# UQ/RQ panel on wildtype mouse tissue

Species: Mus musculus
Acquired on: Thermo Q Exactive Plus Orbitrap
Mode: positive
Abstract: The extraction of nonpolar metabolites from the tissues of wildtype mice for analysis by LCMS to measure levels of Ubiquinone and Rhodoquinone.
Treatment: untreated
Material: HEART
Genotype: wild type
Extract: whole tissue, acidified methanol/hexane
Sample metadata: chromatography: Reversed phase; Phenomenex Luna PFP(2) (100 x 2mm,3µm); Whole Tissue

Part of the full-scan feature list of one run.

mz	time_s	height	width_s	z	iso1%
817.710	92	1.5e4	1	-	-
808.592	93	2.4e4	10	-	-
878.570	93	1.2e4	5	-	-
868.477	93	1.2e4	33	-	-
765.528	93	1.8e4	7	-	-
881.583	93	1.6e4	5	-	-
806.538	93	1.2e4	1	-	-
844.676	93	2.2e4	1	-	-
852.512	93	1.5e4	4	-	-
847.480	93	1.2e4	24	-	-
793.861	94	1.2e4	1	-	-
931.533	94	1.3e4	2	-	-
831.502	94	1.9e4	1	-	-
846.625	94	1.2e4	4	-	-
763.613	94	2.4e4	9	-	-
883.530	94	1.4e4	1	-	-
844.697	95	2.5e4	4	-	-
892.474	95	1.5e4	2	-	-
768.846	95	1.3e4	3	-	-
831.513	96	1.6e4	4	-	-
801.694	96	1.8e4	2	-	-
801.679	96	1.3e4	3	-	-
820.574	96	1.3e4	2	-	-
852.520	96	1.3e4	1	-	-
730.565	97	2.1e4	5	-	-
931.532	97	1.3e4	4	1	75
844.674	97	1.9e4	1	-	-
765.531	97	2.1e4	27	-	-
830.495	98	3.2e4	4	-	-
616.176	98	1.6e4	7	-	-
854.551	98	1.5e4	15	-	-
890.585	98	1.8e4	17	-	-
834.519	99	1.7e4	7	-	-
806.559	99	1.2e4	1	-	-
908.524	99	1.2e4	3	-	-
844.675	99	1.8e4	2	-	-
817.698	99	1.6e4	11	-	-
864.563	99	1.5e4	7	-	-
856.522	99	1.3e4	5	-	-
881.577	99	1.3e4	2	-	-
811.617	100	2.5e4	13	-	-
858.516	100	1.5e4	10	-	-
931.525	100	1.4e4	3	-	-
686.542	101	1.9e4	3	-	-
846.627	101	1.2e4	17	-	-
834.509	103	1.7e4	3	-	-
849.478	103	1.4e4	12	-	-
943.485	103	1.3e4	6	-	-
701.527	103	1.2e4	3	-	-
817.698	103	1.5e4	5	-	-
806.515	103	1.4e4	1	-	-
848.478	103	1.3e4	12	-	-
831.504	103	2.1e4	1	1	55
801.683	103	1.9e4	15	1	52
881.586	103	1.2e4	2	-	-
861.532	104	2.3e4	11	1	67
838.541	104	2.2e4	1	-	-
858.520	104	1.4e4	5	-	-
844.675	104	1.8e4	3	-	-
844.696	104	2.1e4	6	-	-
642.515	105	2.3e4	5	1	45
860.521	105	3.1e4	14	-	-
877.508	105	2.0e4	8	-	-
892.481	105	1.6e4	20	-	-
868.477	106	1.5e4	7	-	-
882.498	106	1.4e4	1	-	-
898.488	106	1.2e4	4	-	-
944.485	106	1.8e4	7	-	-
820.587	106	1.5e4	2	-	-
817.711	106	1.5e4	2	-	-
853.515	106	1.3e4	13	-	-
806.511	106	1.4e4	2	-	-
772.569	106	1.3e4	5	-	-
912.558	106	1.2e4	6	-	-
864.564	107	1.8e4	12	-	-
832.510	107	1.4e4	3	-	-
856.524	107	1.3e4	8	-	-
902.568	107	1.3e4	13	-	-
850.483	107	1.6e4	11	-	-
931.535	107	1.2e4	1	-	-
834.516	107	1.2e4	3	-	-
877.508	107	1.7e4	3	-	-
858.516	108	1.3e4	16	-	-
852.508	108	2.4e4	19	-	-
831.521	108	1.5e4	3	-	-
844.697	108	2.6e4	4	-	-
931.526	109	1.3e4	4	-	-
877.513	109	1.6e4	4	-	-
844.676	109	1.5e4	1	-	-
820.577	109	1.4e4	7	-	-
881.585	110	1.4e4	6	-	-
601.515	110	1.3e4	2	-	-
845.678	111	1.2e4	13	-	-
830.503	111	2.6e4	2	-	-
854.547	111	1.3e4	1	-	-
862.533	111	1.2e4	2	-	-
852.502	112	1.6e4	2	-	-
806.558	112	1.2e4	2	-	-
931.535	112	1.2e4	1	-	-
844.697	113	2.2e4	6	-	-
